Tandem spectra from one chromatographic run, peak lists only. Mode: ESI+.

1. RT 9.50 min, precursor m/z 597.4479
[107.055, 17]  [121.073, 22]  [145.074, 18]  [173.110, 16]  [319.216, 35]  [323.185, 16]  [325.204, 18]  [338.171, 19]  [339.183, 308]  [340.189, 74]  [341.198, 405]  [342.204, 99]  [343.214, 254]  [344.218, 36]  [345.229, 18]  [579.439, 20]  [594.420, 71]  [595.432, 767]  [597.447, 1000]

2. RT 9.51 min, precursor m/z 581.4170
[95.054, 31]  [107.056, 38]  [133.075, 38]  [147.094, 51]  [159.092, 52]  [175.125, 30]  [183.093, 31]  [203.163, 31]  [323.188, 32]  [325.164, 52]  [325.204, 104]  [326.207, 36]  [327.152, 85]  [327.180, 148]  [327.219, 112]  [328.149, 31]  [328.180, 30]  [329.198, 265]  [329.233, 85]  [341.200, 90]  [578.368, 29]  [578.422, 139]  [578.477, 40]  [578.585, 104]  [579.356, 68]  [579.436, 625]  [579.595, 70]  [581.419, 1000]

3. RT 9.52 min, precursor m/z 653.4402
[84.994, 16]  [107.055, 17]  [151.050, 17]  [293.175, 31]  [320.284, 16]  [334.299, 18]  [337.168, 433]  [338.172, 100]  [339.178, 25]  [341.203, 16]  [353.199, 27]  [397.191, 625]  [398.196, 190]  [399.207, 100]  [400.207, 18]  [422.260, 29]  [514.495, 29]  [532.504, 24]  [593.419, 171]  [594.421, 87]  [595.430, 60]  [597.449, 94]  [598.449, 22]  [650.480, 48]  [650.536, 33]  [651.471, 51]  [651.528, 17]  [653.440, 1000]

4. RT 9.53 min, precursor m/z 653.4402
[84.995, 19]  [147.091, 15]  [159.093, 16]  [175.090, 18]  [207.080, 26]  [276.254, 24]  [293.176, 36]  [334.299, 25]  [337.168, 595]  [338.172, 135]  [339.181, 39]  [341.199, 18]  [353.198, 45]  [397.192, 705]  [398.196, 168]  [399.206, 107]  [400.206, 17]  [401.224, 16]  [514.495, 26]  [532.503, 34]  [593.418, 164]  [594.422, 84]  [595.429, 51]  [597.449, 75]  [650.477, 39]  [650.540, 33]  [651.473, 38]  [653.440, 1000]

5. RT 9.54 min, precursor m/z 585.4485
[133.072, 15]  [137.071, 10]  [147.094, 15]  [159.095, 8]  [163.050, 9]  [173.109, 9]  [177.104, 9]  [181.084, 12]  [185.112, 8]  [213.109, 8]  [299.187, 11]  [315.185, 11]  [327.147, 17]  [327.182, 40]  [329.199, 98]  [330.201, 28]  [331.179, 14]  [331.215, 28]  [333.199, 8]  [341.197, 20]  [343.215, 9]  [383.211, 12]  [527.393, 8]  [582.451, 35]  [583.275, 12]  [583.345, 13]  [583.433, 196]  [585.448, 1000]

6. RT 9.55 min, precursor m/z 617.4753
[299.190, 9]  [301.202, 49]  [302.209, 10]  [331.945, 20]  [351.950, 9]  [357.197, 24]  [358.199, 21]  [359.211, 67]  [360.216, 17]  [361.227, 136]  [362.232, 27]  [393.960, 24]  [413.971, 22]  [415.967, 13]  [455.983, 21]  [457.978, 9]  [475.992, 21]  [477.989, 40]  [540.004, 104]  [555.439, 9]  [557.453, 157]  [558.016, 32]  [558.455, 88]  [559.461, 18]  [614.447, 195]  [614.524, 50]  [615.458, 286]  [617.475, 1000]

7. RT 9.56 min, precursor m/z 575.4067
[95.053, 22]  [105.039, 31]  [109.071, 16]  [119.058, 26]  [121.072, 21]  [131.057, 16]  [133.074, 35]  [145.075, 12]  [147.092, 21]  [149.107, 12]  [159.094, 24]  [161.109, 13]  [171.096, 16]  [173.111, 18]  [175.123, 13]  [179.086, 13]  [187.128, 13]  [201.143, 14]  [243.197, 14]  [317.198, 41]  [319.213, 16]  [323.187, 57]  [324.187, 17]  [325.206, 29]  [327.216, 25]  [572.436, 87]  [573.447, 165]  [575.406, 1000]

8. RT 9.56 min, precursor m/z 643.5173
[95.053, 73]  [97.068, 37]  [109.071, 36]  [245.210, 36]  [256.248, 41]  [262.239, 731]  [263.242, 129]  [264.254, 44]  [280.249, 206]  [281.253, 52]  [325.205, 46]  [334.301, 45]  [355.177, 71]  [384.216, 50]  [385.191, 117]  [385.225, 63]  [387.208, 57]  [500.479, 898]  [501.482, 348]  [502.492, 114]  [518.490, 1000]  [519.494, 380]  [520.505, 123]  [581.452, 161]  [582.454, 51]  [583.469, 54]  [640.461, 200]  [641.468, 338]

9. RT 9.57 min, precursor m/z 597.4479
[121.072, 13]  [319.216, 26]  [323.187, 13]  [337.167, 17]  [338.171, 22]  [339.183, 212]  [340.186, 45]  [341.199, 302]  [342.201, 73]  [343.215, 123]  [344.219, 22]  [581.450, 15]  [594.423, 53]  [595.432, 632]  [597.448, 1000]

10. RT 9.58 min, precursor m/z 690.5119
[152.044, 14]  [275.183, 12]  [325.263, 13]  [358.301, 7]  [374.295, 143]  [375.299, 35]  [376.311, 16]  [423.272, 7]  [438.296, 322]  [439.299, 93]  [440.297, 22]  [526.473, 7]  [555.474, 8]  [626.512, 268]  [627.516, 116]  [628.520, 27]  [675.493, 8]  [687.482, 40]  [688.434, 18]  [688.489, 22]  [688.547, 7]  [690.512, 1000]

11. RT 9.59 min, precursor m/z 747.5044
[184.052, 1000]  [185.056, 73]  [353.297, 28]  [389.187, 27]  [491.259, 40]  [497.306, 88]  [498.310, 25]  [603.534, 24]  [744.589, 58]  [745.596, 37]  [747.505, 542]

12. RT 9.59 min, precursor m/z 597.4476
[147.092, 15]  [319.216, 20]  [339.184, 169]  [340.187, 28]  [341.199, 283]  [342.202, 65]  [343.215, 109]  [344.220, 22]  [345.229, 15]  [369.195, 21]  [594.420, 66]  [595.432, 668]  [597.447, 1000]

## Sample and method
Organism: Lobophytum sp.
Instrument: maXis
Material: soft coral extract
Data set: Soft Coral Lobophytum in Sabang Island 2020
Keywords: Soft Coral, Diterpene, Cembranoids
